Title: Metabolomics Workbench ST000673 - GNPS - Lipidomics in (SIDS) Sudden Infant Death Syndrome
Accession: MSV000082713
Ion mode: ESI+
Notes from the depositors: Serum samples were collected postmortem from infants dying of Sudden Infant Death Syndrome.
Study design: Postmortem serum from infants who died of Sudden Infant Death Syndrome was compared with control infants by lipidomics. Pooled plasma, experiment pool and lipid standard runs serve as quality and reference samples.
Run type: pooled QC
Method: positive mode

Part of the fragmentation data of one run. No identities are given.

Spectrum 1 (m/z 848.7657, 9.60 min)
848.7611 100
761.5798 29
102.1277 11
575.4980 7
184.0720 7
760.5762 6
88.1124 5
831.6624 5
589.5214 4
831.7491 2
74.0987 2
551.4997 2
601.5046 2
101.1073 2
100.1112 2
830.7630 1
185.0744 1
575.4403 1
521.4599 1
471.0500 1
831.7930 1

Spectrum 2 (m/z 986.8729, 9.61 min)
88.1124 100
899.7249 37
675.5382 29
969.7268 13
822.6589 13
651.5430 11
597.4835 10
675.5131 9
623.5031 9
687.4138 7
969.7781 6
969.6726 6
951.7888 6
899.7709 6

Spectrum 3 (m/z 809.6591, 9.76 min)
809.6581 100
184.0729 3
59.0633 3
750.5616 2
552.5109 1
749.6464 1
527.4067 1
750.4847 1
467.3965 1
60.0833 1
626.5945 1
750.5153 1

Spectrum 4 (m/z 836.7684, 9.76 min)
836.7607 100
88.1138 41
577.5157 29
549.4871 9
605.5452 2
575.5023 2
819.7050 1

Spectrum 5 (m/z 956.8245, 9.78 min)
874.6978 100
921.8021 26
635.5027 24
623.4942 22
88.1113 18
921.7713 17
798.6639 17
647.5189 14
797.6488 9
939.7652 8
879.7206 7
939.7225 6
898.6947 5
637.5190 5
659.5557 5
657.5599 5
611.4942 5
639.5231 3
147.1135 3

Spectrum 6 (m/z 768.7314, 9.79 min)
495.4305 100
468.4121 88
494.4274 87
579.5239 79
469.4153 77
523.4631 54
551.4936 53
578.5211 39
467.4067 36
522.4599 35
550.4898 32
493.4243 31
496.4426 22
497.4465 19
577.5161 11
521.4550 11
525.4767 10
549.4874 9
553.5037 8
524.4723 7
751.6715 7
607.5569 6
466.3998 6
552.5020 4
606.5543 3

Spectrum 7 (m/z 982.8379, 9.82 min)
982.8314 100
900.7133 85
965.7455 8
897.6923 8
88.1131 6
899.7010 6
824.6893 5
950.7748 4
506.1073 4
965.7131 4
823.6527 4
924.7120 4
824.6616 4
355.0660 3
282.0564 3

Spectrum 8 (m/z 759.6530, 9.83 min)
184.0725 100
185.0763 12
124.9996 4

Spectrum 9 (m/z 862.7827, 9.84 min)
862.7754 100
88.1140 35
575.5013 16
577.5178 15
551.5009 7
549.4854 6
603.5328 6
845.7174 4
589.4785 1

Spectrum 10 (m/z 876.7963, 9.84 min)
876.7949 100
102.1287 24
789.6107 4
74.0988 2
184.0732 2
575.5107 1
603.5372 1
874.0151 1
100.1132 1
859.7434 1

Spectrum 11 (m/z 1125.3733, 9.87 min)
1125.3698 100
88.1132 16
89.1168 2
1065.7561 2
219.1839 1

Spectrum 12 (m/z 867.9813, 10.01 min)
116.1435 100
88.1133 61
564.8006 21
594.5171 20
89.1172 20
580.5230 19
579.5218 15
563.7845 13
850.7590 13
117.1481 13
535.4686 11
578.5263 11
593.5125 10
575.4958 9
551.4906 8
552.4822 8
611.8806 7
608.5522 6
565.8198 6
563.8013 5
552.5111 5
607.5632 5
850.6652 4
850.7200 4
832.7589 4
579.5396 4
597.4924 4
577.5067 3
